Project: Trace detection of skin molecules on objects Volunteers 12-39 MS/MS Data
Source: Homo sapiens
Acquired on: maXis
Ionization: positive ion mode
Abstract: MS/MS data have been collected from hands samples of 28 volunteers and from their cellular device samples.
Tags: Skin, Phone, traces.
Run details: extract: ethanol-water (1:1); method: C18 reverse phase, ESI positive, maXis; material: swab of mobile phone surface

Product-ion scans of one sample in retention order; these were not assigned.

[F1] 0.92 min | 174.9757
106.991 100
116.976 14
124.943 5
128.951 46
156.967 24
157.027 36
158.009 41
158.969 35

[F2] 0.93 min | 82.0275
79.018 100

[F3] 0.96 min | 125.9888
84.959 100
97.024 56
102.015 45
102.980 48
108.988 53
113.966 59
114.002 47
115.028 46
120.983 54
124.044 48

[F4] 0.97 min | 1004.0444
89.071 26
135.054 31
393.968 29
506.856 26
575.468 31
610.495 33
757.898 32
784.281 31
943.993 100
945.001 30

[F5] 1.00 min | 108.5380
87.000 74
88.025 89
97.029 100
106.035 91

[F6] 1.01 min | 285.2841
85.120 53
99.116 37
113.059 38
118.108 43
147.126 39
155.196 38
169.191 44
170.972 40
189.004 42
285.280 100

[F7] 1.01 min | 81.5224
79.018 100

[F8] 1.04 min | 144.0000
84.962 95
97.989 35
122.024 86
125.092 26
125.987 70
127.084 32
132.036 35
133.992 35
135.054 32
143.997 100

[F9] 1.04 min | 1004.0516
527.998 25
574.777 16
738.847 20
762.888 16
806.739 29
810.952 20
932.602 20
943.989 100
944.959 22
944.999 22

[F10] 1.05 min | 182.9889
97.966 33
124.088 32
125.057 35
128.956 41
141.961 96
144.031 48
144.997 47
159.970 100
162.005 32
180.013 30

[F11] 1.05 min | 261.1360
144.000 45
158.997 25
163.965 28
168.929 25
201.118 28
218.948 30
220.941 30
227.135 29
236.940 25
261.134 100

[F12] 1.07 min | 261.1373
153.090 73
162.008 73
183.102 98
190.001 49
199.148 92
203.032 61
209.996 63
230.118 100
244.938 78
258.021 67

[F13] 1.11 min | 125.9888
84.959 100
86.062 37
89.940 26
103.024 38
106.031 40
115.030 29

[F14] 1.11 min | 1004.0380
386.981 28
394.793 34
402.739 29
455.250 28
615.813 29
715.786 40
764.068 31
943.990 100
944.965 40
945.029 76

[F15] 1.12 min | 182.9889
97.970 34
98.008 25
122.995 37
141.958 100
142.990 39
143.994 50
159.976 64
165.110 29
167.109 31
177.980 27

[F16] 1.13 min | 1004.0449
718.726 36
740.793 36
762.646 27
846.263 34
901.796 27
902.841 32
943.845 28
943.987 100
944.089 28
944.974 28

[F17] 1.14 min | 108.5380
97.025 41
97.521 41
98.512 100
98.787 17
99.274 18

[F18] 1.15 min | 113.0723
85.082 15
86.059 97
87.060 23
89.024 24
98.973 22
101.012 26
113.070 100

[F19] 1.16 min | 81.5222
79.017 100
79.060 16
79.223 19
79.485 19

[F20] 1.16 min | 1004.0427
86.907 23
720.652 19
752.744 18
791.163 19
836.676 23
912.908 31
943.995 100
944.992 43
946.034 19
967.253 22

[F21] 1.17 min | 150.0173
90.975 52
110.010 60
118.003 32
122.026 55
127.014 65
128.021 65
131.934 65
132.003 55
146.035 66
150.016 100

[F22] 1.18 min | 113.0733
81.015 18
83.038 15
85.074 7
86.060 70
87.063 16
88.996 18
95.056 16
99.025 8
101.031 21
113.071 100

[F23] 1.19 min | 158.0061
106.991 35
114.974 49
115.957 40
123.045 11
125.001 33
133.981 83
134.973 32
142.982 50
146.035 100

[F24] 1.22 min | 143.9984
84.959 100
85.970 33
86.060 30
97.022 34
102.970 39
104.012 29
122.022 77
125.990 35
133.975 35
143.995 61

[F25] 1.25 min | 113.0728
86.061 100
87.059 31
96.909 40
97.908 35
97.981 19
99.026 30
100.015 47
113.073 83

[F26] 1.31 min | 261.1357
112.896 100
133.046 74
178.120 74
200.928 82
203.028 93
203.048 100
236.940 93
243.154 93
252.119 93
252.950 100

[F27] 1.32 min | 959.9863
135.051 13
498.971 12
591.458 13
602.683 12
736.729 13
825.965 13
873.712 13
957.979 15
958.032 15
959.974 100

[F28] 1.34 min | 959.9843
245.112 59
384.790 57
629.059 91
669.402 100
680.744 68
789.982 52
809.162 46
922.135 81
949.969 81
956.594 48

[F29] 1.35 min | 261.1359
129.039 100
138.987 52
143.990 52
162.007 87
180.007 54
196.919 59
200.923 69
236.937 82
241.965 67
255.961 89

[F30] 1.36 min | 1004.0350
583.207 22
653.898 21
770.690 19
776.614 20
812.668 17
943.986 100
944.996 35
945.965 18
959.561 19
992.544 21
